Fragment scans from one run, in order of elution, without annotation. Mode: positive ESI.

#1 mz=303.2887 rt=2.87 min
"m/e","RA"
"282.2806","999"
"282.2592","29"
"282.2221","57"
"265.2532","330"
"253.0879","68"
"247.2476","121"
"199.1163","36"
"195.0337","408"
"149.1308","20"
"107.0676","62"
"89.0661","40"
"71.0859","65"
"59.0615","39"

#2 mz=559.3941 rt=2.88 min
"m/e","RA"
"559.3964","89"
"538.3879","999"
"520.3761","112"
"510.4326","22"
"510.3936","65"
"510.3535","25"
"488.3130","59"
"466.3308","180"
"294.3201","46"
"184.0733","226"
"59.0648","32"

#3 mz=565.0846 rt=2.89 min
"m/e","RA"
"565.0851","83"
"559.4047","150"
"559.2551","29"
"538.3870","890"
"520.3756","85"
"510.4365","29"
"510.3935","57"
"510.2975","49"
"505.2723","37"
"504.2829","42"
"488.3167","60"
"466.3309","157"
"448.3156","49"
"445.2693","54"
"371.0547","999"
"371.0104","23"
"353.0423","27"
"329.0079","130"
"310.9961","47"
"294.3154","33"
"195.0366","259"
"184.0733","93"

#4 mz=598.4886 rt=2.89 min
"m/e","RA"
"598.4929","573"
"581.4632","136"
"565.0805","71"
"559.4158","30"
"559.3790","45"
"538.3892","675"
"520.3735","79"
"510.3881","58"
"505.2765","53"
"466.3320","99"
"462.2321","35"
"445.2725","36"
"371.2233","38"
"371.0546","999"
"353.0408","54"
"329.0076","161"
"310.9966","57"
"299.2899","34"
"268.9523","35"
"195.0351","326"
"184.0730","50"
"177.1145","33"

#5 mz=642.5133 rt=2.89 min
"m/e","RA"
"642.5214","338"
"622.4378","161"
"622.4099","430"
"622.3672","50"
"622.2416","56"
"622.1771","62"
"598.4840","999"
"598.1951","61"
"581.4635","253"
"538.4221","52"
"538.3858","608"
"520.3881","45"
"510.4004","62"
"510.3798","51"
"510.2957","90"
"466.3244","90"
"444.2355","142"
"415.2592","41"
"371.0532","504"
"329.0082","85"
"195.0376","54"
"184.0739","209"

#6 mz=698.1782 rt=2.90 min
"m/e","RA"
"698.1733","274"
"656.1787","318"
"642.5535","172"
"642.5256","93"
"642.5081","370"
"642.2246","115"
"638.1704","86"
"638.1464","212"
"625.4995","113"
"622.4092","451"
"622.3724","94"
"598.4897","999"
"594.1765","202"
"581.4745","154"
"559.4146","134"
"559.3860","107"
"538.3875","478"
"466.3455","325"
"371.0527","568"
"329.0087","89"
"299.3027","104"
"195.0364","74"

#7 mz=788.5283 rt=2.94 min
"m/e","RA"
"770.5331","839"
"752.4879","34"
"647.4985","57"
"603.5348","51"
"184.0733","999"

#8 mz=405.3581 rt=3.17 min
"m/e","RA"
"367.2826","999"
"364.2534","21"
"341.2370","180"
"323.2270","184"
"195.0351","20"

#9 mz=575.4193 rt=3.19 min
"m/e","RA"
"575.4163","503"
"535.2644","25"
"517.3655","106"
"517.2548","999"
"499.3575","156"
"405.2300","43"
"387.3053","292"
"383.2816","21"
"367.2844","205"
"341.2367","143"
"323.2268","50"
"310.2749","71"
"287.0156","36"
"269.0042","176"
"250.9917","107"
"232.9809","61"
"148.8890","29"
"146.8737","20"
"59.0635","63"

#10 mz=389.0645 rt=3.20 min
"m/e","RA"
"389.0648","50"
"371.0549","189"
"195.0364","999"
"116.9684","107"

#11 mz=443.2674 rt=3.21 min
"m/e","RA"
"443.2682","999"
"425.2512","17"
"389.0645","67"
"383.2474","194"
"371.0551","183"
"369.2624","16"
"353.2366","13"
"345.2312","44"
"341.2358","180"
"329.0047","22"
"327.2209","629"
"323.2254","158"
"309.2106","597"
"195.0360","582"

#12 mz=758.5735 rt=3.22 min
"m/e","RA"
"758.5677","999"
"637.4044","46"
"637.2954","418"
"637.0180","52"
"619.0115","81"
"577.2743","568"
"517.2681","61"
"517.2442","40"
"503.2380","397"
"443.2676","480"
"442.9899","38"
"441.9901","48"
"383.2448","65"
"369.2645","37"
"345.2320","38"
"341.2373","103"
"327.2219","296"
"325.0260","52"
"309.2090","99"
"269.0056","126"
"250.9942","52"
"184.0732","404"

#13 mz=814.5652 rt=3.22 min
"m/e","RA"
"814.5554","999"
"796.6029","9"
"796.5455","104"
"796.4811","12"
"758.5683","385"
"758.4710","16"
"758.2455","9"
"674.4410","11"
"637.4848","9"
"637.2951","49"
"620.1823","10"
"618.9938","9"
"577.3002","11"
"577.2755","48"
"517.2522","15"
"503.2422","58"
"443.2662","50"
"341.2302","11"
"327.2224","21"
"309.2111","11"
"269.0037","17"
"184.0730","282"

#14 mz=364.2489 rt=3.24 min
"m/e","RA"
"364.2453","24"
"359.2541","80"
"355.2558","33"
"347.3072","139"
"341.2372","999"
"329.2968","270"
"323.2269","653"
"322.2290","23"
"306.0104","24"
"255.2566","46"
"254.2579","25"
"149.0245","34"

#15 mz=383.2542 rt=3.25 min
"m/e","RA"
"383.2509","96"
"364.3275","26"
"364.2803","20"
"359.2496","47"
"355.2524","36"
"347.3078","61"
"341.2367","999"
"329.2947","87"
"327.2195","52"
"323.2259","495"
"309.2078","24"
"275.0054","21"

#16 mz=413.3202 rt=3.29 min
"m/e","RA"
"413.3193","999"
"395.3107","22"
"371.2475","41"
"353.2367","170"
"353.0337","22"
"336.2897","278"
"319.2614","25"
"311.0157","142"
"297.2095","85"
"294.2776","102"
"293.0048","100"
"279.2005","31"
"269.0034","118"
"265.2519","44"
"250.9949","108"
"232.9840","84"
"219.0227","28"
"218.0192","29"
"217.0170","22"
"149.0739","178"
"148.8895","30"
"146.8741","22"

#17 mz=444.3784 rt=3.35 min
"m/e","RA"
"444.3832","121"
"433.3590","27"
"433.2841","999"
"427.3008","44"
"418.2610","72"
"416.2595","55"
"409.3116","27"
"403.2466","33"
"399.2541","28"
"377.2236","85"
"375.2100","126"
"361.1888","27"
"333.1606","21"
"328.2244","27"
"315.1794","39"
"238.9977","53"
"231.1454","37"
"216.1366","52"
"203.1151","22"
"188.1054","23"
"184.0736","24"
"59.0638","73"

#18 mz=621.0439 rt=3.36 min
"m/e","RA"
"621.0398","999"
"603.0295","514"
"561.9337","24"
"560.9897","32"
"459.0361","24"
"445.0219","659"
"444.3986","50"
"444.3714","63"
"444.3361","98"
"444.2684","23"
"433.2831","159"
"427.3014","26"
"427.0128","390"
"375.2072","29"
"360.9301","66"
"342.9179","145"
"324.9048","38"
"269.0035","51"
"250.9945","46"
"232.9841","58"
"217.0193","24"
"146.8736","47"

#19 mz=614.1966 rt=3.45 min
"m/e","RA"
"555.1665","361"
"496.1680","29"
"496.1529","23"
"431.3880","59"
"431.3361","51"
"431.2441","97"
"431.1109","106"
"415.2563","29"
"413.3186","37"
"391.2828","20"
"373.0662","26"
"371.2374","31"
"349.2405","32"
"237.0829","999"
"195.0363","603"

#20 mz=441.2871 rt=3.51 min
"m/e","RA"
"441.2908","999"
"423.3476","70"
"406.3780","21"
"381.2681","674"
"363.2551","24"
"325.2434","230"
"323.2283","81"
"321.2092","16"
"307.2341","52"
"165.1120","15"
"59.0644","38"

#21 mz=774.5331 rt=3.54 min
"m/e","RA"
"774.5289","999"
"758.5692","820"
"758.4547","19"
"756.5192","144"
"738.5108","36"
"615.4977","20"
"184.0735","290"

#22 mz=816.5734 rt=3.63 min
"m/e","RA"
"816.5748","999"
"813.9988","6"
"798.5644","220"
"758.5729","6"
"184.0734","152"

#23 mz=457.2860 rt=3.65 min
"m/e","RA"
"457.2854","999"
"401.2237","85"
"399.2394","22"
"397.2632","93"
"396.9904","131"
"383.2800","25"
"375.2604","14"
"374.9360","21"
"371.9246","14"
"359.2474","25"
"355.2498","24"
"354.9982","12"
"345.1606","28"
"341.2371","567"
"340.1685","20"
"332.9971","42"
"323.2272","335"
"314.9872","91"
"289.1017","15"
"238.9992","13"
"195.0375","16"
"59.0634","49"

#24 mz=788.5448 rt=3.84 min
"m/e","RA"
"788.5444","999"
"786.0529","6"
"770.5334","14"
"598.4322","29"
"581.4062","10"
"545.3843","20"
"447.3868","5"
"429.3763","7"
"405.3728","144"
"184.0731","140"

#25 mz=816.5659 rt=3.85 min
"m/e","RA"
"816.5703","835"
"798.5582","102"
"788.5439","999"
"184.0729","195"

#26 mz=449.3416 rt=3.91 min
"m/e","RA"
"449.3368","671"
"432.3738","41"
"431.3792","34"
"431.0239","147"
"408.9905","40"
"406.9843","62"
"388.9742","81"
"372.9790","70"
"346.9243","56"
"330.9315","20"
"290.9828","42"
"255.1814","25"
"255.0042","189"
"244.8234","55"
"195.0342","79"
"59.0635","999"

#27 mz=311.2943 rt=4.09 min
"m/e","RA"
"311.2932","999"
"293.2397","16"
"293.0045","70"
"287.0150","50"
"275.2763","26"
"269.1964","22"
"269.0031","184"
"268.9414","15"
"253.1628","14"
"253.0745","47"
"250.9937","144"
"232.9822","87"
"228.1310","17"
"223.1510","31"
"210.1169","33"
"195.0374","32"
"149.1307","42"
"148.8881","132"
"146.8728","164"
"67.0559","15"
"59.0630","47"
"57.0718","16"

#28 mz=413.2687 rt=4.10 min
"m/e","RA"
"413.2663","999"
"395.3625","22"
"353.0599","39"
"353.0250","13"
"329.0265","29"
"311.2931","148"
"311.2620","48"
"311.1919","13"
"311.0155","185"
"301.1415","68"
"293.0045","89"
"287.0119","18"
"269.0049","176"
"250.9931","95"
"241.9875","11"
"232.9826","76"
"219.0208","14"
"218.0216","15"
"217.0182","20"
"189.0164","19"
"148.8884","34"
"146.8719","15"

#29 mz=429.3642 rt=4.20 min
"m/e","RA"
"429.3694","130"
"393.3700","34"
"393.2990","800"
"393.2557","38"
"393.2298","29"
"393.2095","42"
"393.0378","27"
"371.3139","54"
"371.0543","999"
"370.9596","26"
"353.0430","58"
"329.0048","177"
"311.0067","33"
"310.9936","50"
"268.9483","32"
"259.1888","32"
"252.9607","37"
"217.0157","29"
"195.0356","416"
"165.0899","28"
"149.0239","53"
"59.0644","164"

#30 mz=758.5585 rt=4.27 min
"m/e","RA"
"758.5674","999"
"740.5220","132"
"617.5083","7"
"599.4974","6"
"184.0729","262"

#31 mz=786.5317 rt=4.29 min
"m/e","RA"
"786.5245","411"
"769.4989","130"
"768.5287","58"
"758.5681","999"
"751.4924","67"
"740.5215","149"
"645.4940","39"
"597.4867","34"
"337.2740","432"
"335.2588","404"
"184.0729","282"

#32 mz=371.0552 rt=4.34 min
"m/e","RA"
"371.0539","892"
"355.0756","22"
"353.0458","46"
"329.0078","222"
"310.9973","115"
"295.0027","33"
"268.9500","71"
"195.0357","999"
"192.8960","22"
"184.8544","50"
"159.0143","23"
"116.9681","71"

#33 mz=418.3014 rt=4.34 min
"m/e","RA"
"395.2831","167"
"377.2729","999"
"371.0556","491"
"353.0432","48"
"329.0081","135"
"310.9951","83"
"268.9481","37"
"195.0353","373"
"184.8561","22"

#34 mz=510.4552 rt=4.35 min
"m/e","RA"
"510.4507","414"
"459.3397","22"
"459.2754","631"
"437.3253","36"
"418.3025","26"
"409.3017","44"
"395.2843","197"
"377.2725","999"
"371.0581","58"
"184.0714","22"

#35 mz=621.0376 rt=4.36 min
"m/e","RA"
"621.0396","999"
"603.0279","635"
"510.4503","370"
"510.3552","53"
"510.3124","27"
"487.0714","31"
"459.2745","161"
"449.9934","26"
"445.0217","728"
"437.3356","23"
"427.0115","508"
"384.9611","24"
"377.2732","182"
"360.9270","75"
"358.9089","25"
"342.9173","147"
"324.9056","71"
"269.0016","52"
"250.9943","66"
"232.9836","69"
"217.0186","26"
"146.8725","57"

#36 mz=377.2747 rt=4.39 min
"m/e","RA"
"377.2731","999"
"375.2639","7"
"360.3131","7"
"356.3515","32"
"356.3109","23"
"356.2280","17"
"356.1752","7"
"339.3481","10"
"338.3507","10"
"319.0005","8"
"317.0227","22"
"316.9639","10"
"314.9870","19"
"313.2031","10"
"292.9882","45"
"286.0060","10"
"279.1677","7"
"274.9761","135"
"256.9642","90"
"253.1381","7"
"214.9593","10"
"213.0806","7"

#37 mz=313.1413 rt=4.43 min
"m/e","RA"
"313.1429","194"
"311.3554","141"
"296.1339","73"
"289.9501","64"
"286.1566","56"
"271.1409","70"
"212.1573","55"
"212.1176","117"
"209.1086","48"
"205.0848","262"
"170.0820","43"
"149.0226","999"
"91.0548","377"
"59.0631","63"

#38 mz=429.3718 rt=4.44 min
"m/e","RA"
"429.3727","629"
"371.0533","764"
"371.0264","39"
"371.0082","33"
"353.0438","46"
"329.0046","81"
"313.3297","999"
"313.2671","31"
"313.2291","72"
"313.1659","54"
"313.1410","50"
"312.3258","568"
"310.9931","72"
"286.1533","38"
"268.9495","31"
"235.0676","60"
"195.0349","445"
"193.0186","32"
"192.9060","31"
"165.0899","71"
"149.0230","80"
"59.0621","37"

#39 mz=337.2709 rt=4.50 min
"m/e","RA"
"337.2739","199"
"321.3157","999"
"321.2258","32"
"303.3041","153"
"151.1490","27"
"149.1335","20"
"143.1542","23"
"59.0629","27"

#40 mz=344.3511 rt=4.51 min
"m/e","RA"
"344.3494","510"
"340.3484","999"
"337.2773","35"
"327.0744","20"
"323.3224","135"
"321.3154","92"
"305.3133","67"

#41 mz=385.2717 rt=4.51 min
"m/e","RA"
"385.2739","541"
"367.3302","44"
"344.3493","999"
"340.3481","942"
"327.0746","32"
"323.3226","123"
"321.3170","77"
"305.3150","90"
"303.2994","22"
"157.1005","22"
"145.1017","23"
"91.0558","28"
"81.0700","22"
"79.0563","23"

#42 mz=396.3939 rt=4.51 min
"m/e","RA"
"396.3937","133"
"385.3495","53"
"385.2745","268"
"367.3349","37"
"344.3514","308"
"340.3475","290"
"323.3218","31"
"321.3137","28"
"149.0229","61"
"59.0633","999"

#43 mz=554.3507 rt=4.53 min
"m/e","RA"
"554.3455","80"
"436.3108","999"
"435.3434","29"
"394.3008","619"
"392.2846","73"
"376.2889","172"
"374.2694","41"
"360.3213","33"
"217.0176","494"

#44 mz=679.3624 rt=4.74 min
"m/e","RA"
"679.3635","999"
"677.2263","15"
"621.5022","18"
"621.4482","14"
"621.3124","463"
"621.0383","61"
"619.1817","26"
"603.0294","21"
"565.2473","116"
"509.1857","153"
"453.1242","58"
"445.0220","49"
"433.1524","15"
"427.0101","10"
"397.0617","21"
"335.1767","33"
"279.1164","35"
"271.2070","33"
"269.0056","10"
"223.0518","39"
"59.0636","100"

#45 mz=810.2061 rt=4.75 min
"m/e","RA"
"810.2082","988"
"788.6085","23"
"788.5421","55"
"771.5196","35"
"753.5082","24"
"679.3640","73"
"616.1784","999"
"557.1647","29"
"339.2896","22"
"337.2742","147"

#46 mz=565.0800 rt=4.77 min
"m/e","RA"
"565.0836","70"
"371.0547","999"
"353.0453","23"
"329.0080","137"
"310.9973","52"
"268.9500","28"
"195.0359","273"

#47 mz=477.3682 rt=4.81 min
"m/e","RA"
"477.3677","927"
"460.2999","70"
"460.2760","35"
"459.3438","23"
"449.3661","80"
"435.3480","62"
"435.3313","28"
"419.2349","55"
"417.3387","22"
"417.1566","28"
"417.0540","33"
"416.9880","50"
"404.2420","43"
"389.3403","27"
"375.3349","21"
"348.1825","30"
"217.0224","48"
"195.0341","75"
"59.0634","999"

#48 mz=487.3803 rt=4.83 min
"m/e","RA"
"487.3768","894"
"477.3955","119"
"477.3656","360"
"477.3025","67"
"445.3651","213"
"445.0217","999"
"427.3566","360"
"427.0125","544"
"360.9277","120"
"342.9149","129"
"324.9078","85"
"269.0036","233"
"250.9920","143"
"232.9807","98"
"231.1385","59"
"217.1208","54"
"203.1080","91"
"191.1071","68"
"189.0941","55"
"165.0898","161"
"148.8889","62"
"146.8723","113"

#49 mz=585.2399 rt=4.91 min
"m/e","RA"
"585.2408","999"
"583.4378","8"
"583.3950","13"
"568.2125","35"
"567.4264","8"
"543.0078","16"
"542.9872","16"
"527.3173","12"
"524.9795","129"
"456.8865","9"
"440.8779","12"
"420.9879","14"
"417.9798","16"
"391.0732","29"
"390.0774","10"
"373.0545","18"
"340.0096","59"
"211.2058","97"
"197.0402","22"
"196.0389","28"
"195.0368","342"
"59.0627","16"

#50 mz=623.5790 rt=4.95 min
"m/e","RA"
"623.5872","285"
"547.5236","72"
"445.3700","999"
"445.2482","25"
"427.3582","71"
"423.3505","70"
"417.3785","152"
"403.3613","67"
"399.3658","50"
"387.0983","26"
"385.3471","47"
"371.0538","58"
"359.0297","22"
"339.2914","34"
"337.2762","51"
"319.2271","47"
"307.3006","47"
"289.2909","61"
"286.2478","77"
"263.1604","23"
"193.0845","27"
"59.0634","54"

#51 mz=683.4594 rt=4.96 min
"m/e","RA"
"683.4655","999"
"623.5760","170"
"623.5083","360"
"623.4698","42"
"623.4443","28"
"623.4171","22"
"623.3903","50"
"623.3102","24"
"623.2348","16"
"623.1811","17"
"563.2921","24"
"547.5203","25"
"545.2836","15"
"445.3656","146"
"427.3714","14"
"417.3731","29"
"371.0588","31"
"339.2878","35"
"337.2728","30"
"286.2459","19"
"195.0363","22"
"59.0633","84"

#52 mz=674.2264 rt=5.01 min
"m/e","RA"
"674.2308","193"
"616.1760","999"
"614.1808","153"
"557.1656","52"

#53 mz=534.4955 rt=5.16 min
"m/e","RA"
"534.4998","174"
"461.4023","999"
"461.3600","150"
"461.3154","52"
"461.2861","64"
"461.2520","76"
"461.1868","28"
"461.1086","33"
"457.1369","52"
"444.4002","37"
"433.3969","28"
"429.3717","350"
"419.3490","172"
"415.0574","74"
"411.3504","40"
"403.3517","27"
"401.3740","75"
"317.2638","55"
"233.1538","27"
"219.1407","36"
"195.0325","28"
"59.0633","102"

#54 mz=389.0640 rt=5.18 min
"m/e","RA"
"389.0635","53"
"371.0554","203"
"337.2756","70"
"195.0365","999"
"116.9684","131"

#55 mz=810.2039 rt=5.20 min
"m/e","RA"
"810.2069","999"
"808.5154","470"
"808.2156","35"
"790.5523","40"
"752.5258","19"
"625.5103","43"
"624.5109","28"
"623.5048","822"
"616.1772","861"
"614.1817","60"
"557.1639","18"

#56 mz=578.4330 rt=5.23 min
"m/e","RA"
"578.4349","646"
"575.5044","999"
"575.3368","22"
"573.7072","22"
"549.4872","387"
"59.0630","194"

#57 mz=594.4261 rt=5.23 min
"m/e","RA"
"578.5116","38"
"578.4351","980"
"575.5045","999"
"549.4904","369"
"59.0636","65"

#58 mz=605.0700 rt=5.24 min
"m/e","RA"
"605.0684","156"
"594.5211","29"
"594.4318","410"
"594.3336","32"
"594.2313","38"
"587.0469","121"
"578.4372","999"
"575.5045","645"
"575.3796","27"
"549.4865","341"
"429.0465","77"
"411.0455","487"
"217.0180","472"
"195.0411","37"

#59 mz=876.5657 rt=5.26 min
"m/e","RA"
"800.5390","999"
"796.5540","52"
"741.4483","100"
"641.5125","21"
"617.4559","114"
"599.5054","83"
"184.0730","34"

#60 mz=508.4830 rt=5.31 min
"m/e","RA"
"447.3994","532"
"447.3759","493"
"447.3470","569"
"447.3084","76"
"389.0573","425"
"307.1939","94"
"253.0867","734"
"195.0508","150"
"195.0351","999"
"149.0224","926"
"59.0659","355"
"59.0617","106"

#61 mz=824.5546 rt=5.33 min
"m/e","RA"
"806.5709","47"
"784.5228","999"
"778.5375","184"
"766.5428","58"
"737.4423","29"
"599.5026","919"
"313.2747","81"
"184.0730","165"

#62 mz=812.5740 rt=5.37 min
"m/e","RA"
"764.5368","142"
"754.5378","999"
"747.5145","66"
"671.4957","27"
"627.5251","961"
"626.5228","193"
"625.5189","120"
"618.1808","439"
"618.0037","27"
"617.1780","129"
"616.1757","32"
"575.5022","784"
"340.2923","20"
"184.0727","178"

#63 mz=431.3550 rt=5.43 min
"m/e","RA"
"429.3736","999"
"411.3637","51"
"403.3478","40"
"401.3405","48"
"237.0829","483"
"233.1544","41"
"219.1383","72"
"205.1229","136"
"201.1276","41"
"195.0353","306"
"191.1066","144"
"187.1109","43"
"177.0900","149"
"175.1109","64"
"167.0948","77"
"167.0694","70"
"166.0934","196"
"165.0904","773"
"164.1151","42"
"163.1109","130"
"149.0958","90"
"137.0946","49"

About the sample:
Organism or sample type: Rattus norvegicus
Preparation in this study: Lipid extraction from supraspinatus muscle.
Sample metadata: setting: left shoulder; material: supraspinatus muscle; time: 30 days after surgery; health: rotator cuff tear
Data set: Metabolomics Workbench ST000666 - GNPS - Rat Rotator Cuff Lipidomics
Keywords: Metabolomics Workbench, ST000666, MS analysis
